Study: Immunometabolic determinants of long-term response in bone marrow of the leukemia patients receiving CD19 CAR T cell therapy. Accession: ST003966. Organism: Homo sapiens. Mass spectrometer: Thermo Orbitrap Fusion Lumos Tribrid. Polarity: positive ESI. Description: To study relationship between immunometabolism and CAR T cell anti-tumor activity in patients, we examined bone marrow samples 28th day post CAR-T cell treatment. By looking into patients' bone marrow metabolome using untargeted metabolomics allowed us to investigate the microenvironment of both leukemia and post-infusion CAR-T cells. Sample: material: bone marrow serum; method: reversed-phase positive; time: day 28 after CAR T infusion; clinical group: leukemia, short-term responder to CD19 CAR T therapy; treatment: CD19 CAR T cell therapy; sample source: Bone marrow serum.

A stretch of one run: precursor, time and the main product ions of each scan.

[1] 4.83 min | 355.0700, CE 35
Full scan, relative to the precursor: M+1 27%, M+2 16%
61.0102 3
73.0465 100
74.0461 18
74.0499 10
75.0258 3
91.0570 87
92.0566 14
92.0604 8
268.9782 3
269.9781 6
285.0095 7
286.0096 13
287.0067 3

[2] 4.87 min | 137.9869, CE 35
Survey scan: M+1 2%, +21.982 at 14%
67.0541 3
78.9494 100
81.0696 6
95.0850 2
96.9599 23
114.9705 65
137.9864 13

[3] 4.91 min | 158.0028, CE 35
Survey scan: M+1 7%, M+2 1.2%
43.0177 3
54.9467 9
55.9342 5
60.9862 21
63.0019 4
70.0649 4
70.9416 7
78.9968 100
79.9486 3
80.9448 11
95.0853 3
97.0073 86
98.9553 3
106.9916 53
111.9680 10
115.9697 3
116.9659 10
125.0022 21
139.9818 3

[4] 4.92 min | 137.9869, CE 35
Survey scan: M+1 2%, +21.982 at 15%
65.0383 2
78.9494 92
81.0695 7
95.0850 4
96.9599 17
114.9704 100
137.9864 10

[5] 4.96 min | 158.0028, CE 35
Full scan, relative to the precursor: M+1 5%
43.0177 2
54.9466 7
55.0540 2
55.9341 4
60.9862 21
63.0018 4
67.0539 2
70.0648 3
70.9415 5
78.9967 100
79.9485 2
80.9447 11
88.9521 3
97.0072 85
98.9553 4
106.9915 47
111.9678 5
115.9696 3
116.9658 8
125.0021 21
139.9816 4

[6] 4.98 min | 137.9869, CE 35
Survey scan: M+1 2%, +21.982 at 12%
78.9494 100
81.0696 5
95.0853 3
96.9600 20
114.9705 48
137.9864 10

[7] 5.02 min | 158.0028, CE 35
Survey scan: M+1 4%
54.9467 3
60.9862 8
70.9415 4
78.9967 41
80.9447 6
97.0072 100
106.9916 23
111.9680 2
115.9695 2
116.9658 8
125.0021 28

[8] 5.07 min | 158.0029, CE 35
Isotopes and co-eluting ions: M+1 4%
43.0177 2
54.9466 4
55.9341 4
60.9862 21
63.0018 3
70.9414 3
78.9967 100
79.9485 2
80.9447 7
97.0072 87
98.9552 3
106.9915 52
111.9679 4
116.9658 6
125.0021 23
139.9818 3

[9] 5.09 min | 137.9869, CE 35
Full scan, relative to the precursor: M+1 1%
55.9341 4
78.9494 100
81.0695 4
95.0852 4
96.9599 16
114.9704 99
137.9864 15

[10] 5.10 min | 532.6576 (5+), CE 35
110.0711 19
181.0607 14
199.0711 9
217.0818 49
245.0767 36
529.0549 6
529.2549 9
529.4564 9
532.6567 33
572.7880 8
573.0387 6
586.7925 35
587.0428 42
587.2936 32
587.5444 13
604.5519 66
604.8022 100
605.0527 84
605.3035 29
605.5544 11
629.0004 6
629.3346 9
629.6697 6
662.3831 10
662.8840 6
691.3558 9
691.6905 6
810.4465 6

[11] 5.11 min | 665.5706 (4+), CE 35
110.0708 15
149.5751 7
149.5838 9
149.5923 12
149.6019 24
149.6117 37
149.6219 30
149.6315 17
149.6496 7
149.6575 8
178.2898 12
181.0599 13
199.0709 8
217.0815 34
245.0764 27
604.5539 10
629.3326 8
665.5692 100
782.0544 14
782.3887 15
782.7213 9
805.7333 17
806.0684 25
806.4022 11
806.7375 12
809.9489 15
810.4512 12
874.4651 12

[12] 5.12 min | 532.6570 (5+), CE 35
110.0710 16
178.2908 6
181.0606 12
199.0710 6
217.0817 38
245.0766 35
529.2546 11
529.4553 9
532.6564 34
572.7873 10
586.7920 26
587.0425 44
587.2930 21
587.5442 16
600.2985 6
604.5514 62
604.8018 100
605.0524 59
605.3034 30
605.5540 15
628.9998 6
629.3345 6
662.3828 8
662.8842 6
691.0208 6
691.3549 9
691.6885 6
809.9447 6

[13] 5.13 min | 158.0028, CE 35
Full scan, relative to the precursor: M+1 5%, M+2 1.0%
43.0178 2
54.9467 3
55.9342 3
56.9645 2
60.9862 22
63.0019 3
70.9416 2
75.9352 2
78.9967 100
80.9447 8
97.0072 88
98.9553 4
106.9916 46
111.9679 3
116.9658 6
125.0022 20
139.9823 2

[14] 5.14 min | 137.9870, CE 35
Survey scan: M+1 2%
55.9341 5
78.9494 94
81.0696 4
95.0852 3
96.9599 19
114.9704 100
137.9864 14

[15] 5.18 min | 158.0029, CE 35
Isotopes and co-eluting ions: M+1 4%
54.9467 3
55.9342 3
60.9862 22
63.0019 4
70.0649 2
70.9417 2
72.9369 2
75.9351 3
78.9967 100
80.9448 9
95.0855 2
97.0073 96
106.9916 51
111.9679 3
116.9658 7
125.0022 25

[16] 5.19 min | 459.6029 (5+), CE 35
110.0711 96
175.0899 40
187.0714 23
203.0847 22
217.0819 45
245.0766 40
318.1115 27
447.1540 44
456.0003 79
456.2010 64
456.4016 40
456.6023 23
459.6023 66
501.9060 38
502.2407 30
538.9158 25
544.9200 49
545.2537 27
573.9308 48
574.2655 34
574.5994 28
586.9344 23
592.9379 100
593.2721 91
593.6061 47
616.6168 51
616.9512 49
756.4097 31

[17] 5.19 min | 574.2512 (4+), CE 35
110.0708 18
130.0679 10
149.6047 9
149.6148 12
149.6249 9
175.0895 26
187.0708 9
203.0841 13
217.0814 13
245.0761 16
569.9968 7
574.2512 100
592.9382 19
593.2720 14
616.6166 13
616.9515 9
659.3220 11
697.9733 32
698.3077 47
698.6418 13
721.6519 26
721.9858 29
722.3212 15
752.8565 7
888.9026 12
889.4020 14
924.4219 8
1051.5398 7

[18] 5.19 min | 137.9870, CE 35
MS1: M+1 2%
55.9342 6
78.9494 100
81.0695 5
95.0853 2
96.9599 18
110.0598 3
114.9705 99
137.9863 15

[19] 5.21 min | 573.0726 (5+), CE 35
110.0709 13
130.0681 10
175.0895 18
203.0843 9
217.0814 15
245.0764 12
569.8709 9
573.0720 100
587.0422 7
587.2933 10
604.8016 7
629.0002 8
665.5687 24
665.8198 35
666.0701 36
666.3203 12
683.3282 16
683.5783 22
683.8293 24
691.0220 8
763.3811 8
782.0534 15
782.3882 19
782.7217 18
805.7321 15
806.0667 21
806.4008 12
809.9461 9

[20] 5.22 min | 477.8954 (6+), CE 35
110.0709 55
175.0896 20
245.0764 23
318.1116 25
447.1538 41
474.7260 86
474.8932 79
475.0602 100
475.2276 57
475.3947 25
477.8949 45
518.5184 29
518.7687 30
519.0202 22
546.5268 21
550.7788 30
551.0297 34
551.2809 21
572.5370 35
572.7877 35
573.0385 35
582.5403 20
586.7925 88
587.0432 90
587.2937 70
587.5442 27
605.0531 19
662.3836 34

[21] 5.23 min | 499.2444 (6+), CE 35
110.0707 25
129.1016 13
446.2058 19
469.8356 14
496.0749 14
496.2417 17
496.4090 38
499.2443 13
572.5365 28
572.7875 26
573.0383 15
575.2482 49
576.2515 13
582.2879 13
582.5406 14
582.7916 12
586.7917 99
587.0424 100
587.2929 92
587.5441 35
587.7949 12
604.5517 16
604.8015 27
605.0521 20
629.0009 14
662.3828 17
662.8835 13
691.3552 13

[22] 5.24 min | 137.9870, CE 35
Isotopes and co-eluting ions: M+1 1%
55.9342 7
78.9494 97
81.0697 5
95.0852 3
96.9599 16
110.0596 2
114.9705 100
132.9814 2
137.9864 17

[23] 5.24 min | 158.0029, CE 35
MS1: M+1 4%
55.9341 3
56.9645 2
60.9862 21
63.0019 5
70.0648 3
75.9351 3
78.9967 100
80.9447 9
97.0073 79
98.9553 2
106.9916 44
116.9659 4
125.0021 21

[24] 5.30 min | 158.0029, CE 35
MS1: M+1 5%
43.0178 2
55.9341 3
58.0649 2
60.9862 20
63.0019 4
70.0649 3
75.9351 3
78.9967 100
80.9448 6
97.0073 80
98.9553 3
106.9916 50
116.9658 5
125.0021 20
139.9819 2

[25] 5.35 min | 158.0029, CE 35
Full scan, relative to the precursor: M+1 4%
60.9862 9
75.9350 2
78.9967 48
80.9447 4
97.0072 100
106.9916 24
116.9658 5
125.0021 24

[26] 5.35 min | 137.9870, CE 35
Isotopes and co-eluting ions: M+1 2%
55.9341 8
61.9468 4
65.0383 3
67.0540 3
78.9494 100
81.0696 5
95.0852 3
96.9599 21
114.9705 63
137.9864 12

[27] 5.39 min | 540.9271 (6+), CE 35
110.0709 18
129.1019 21
178.2874 21
223.1073 35
413.1753 13
537.7582 16
537.9254 26
538.0922 35
538.4251 12
540.9266 100
572.5364 12
572.7874 22
586.7927 56
587.0432 75
587.2933 56
587.5444 29
598.6921 13
598.8917 24
599.0921 21
604.5516 29
604.8022 32
605.0526 26
605.3033 12
662.3820 13
691.0234 13
691.3542 16
810.4474 12
825.3430 12

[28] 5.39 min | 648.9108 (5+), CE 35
110.0709 8
129.1017 11
136.0756 3
178.2903 5
223.1076 11
245.0764 3
531.9875 3
629.0010 6
629.3328 4
629.6672 4
645.3079 4
645.7059 6
648.9110 100
691.0214 6
691.3548 6
728.3655 3
734.0347 3
734.3707 3
763.0530 4
763.3828 3
782.0540 9
782.3897 11
782.7272 4
805.7325 5
806.0668 8
809.9489 5
874.4697 4
874.9774 3

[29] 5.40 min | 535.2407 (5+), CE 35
110.0708 35
129.1018 31
136.0753 12
223.1075 45
413.1754 17
462.9659 10
531.6379 26
531.8384 24
532.0396 26
535.2401 42
573.9296 13
574.2631 20
587.2692 12
592.9375 100
593.2717 87
593.6057 55
606.2756 19
606.5247 19
606.7760 23
616.6163 35
616.9500 31
617.2847 19
659.3226 11
696.2997 11
752.3531 13
756.4088 13
825.3428 19
826.3499 10

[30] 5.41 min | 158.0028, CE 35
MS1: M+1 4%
55.9342 2
60.9862 9
70.0649 3
75.9351 4
78.9967 45
80.9447 4
97.0073 100
106.9916 23
116.9658 4
125.0021 29
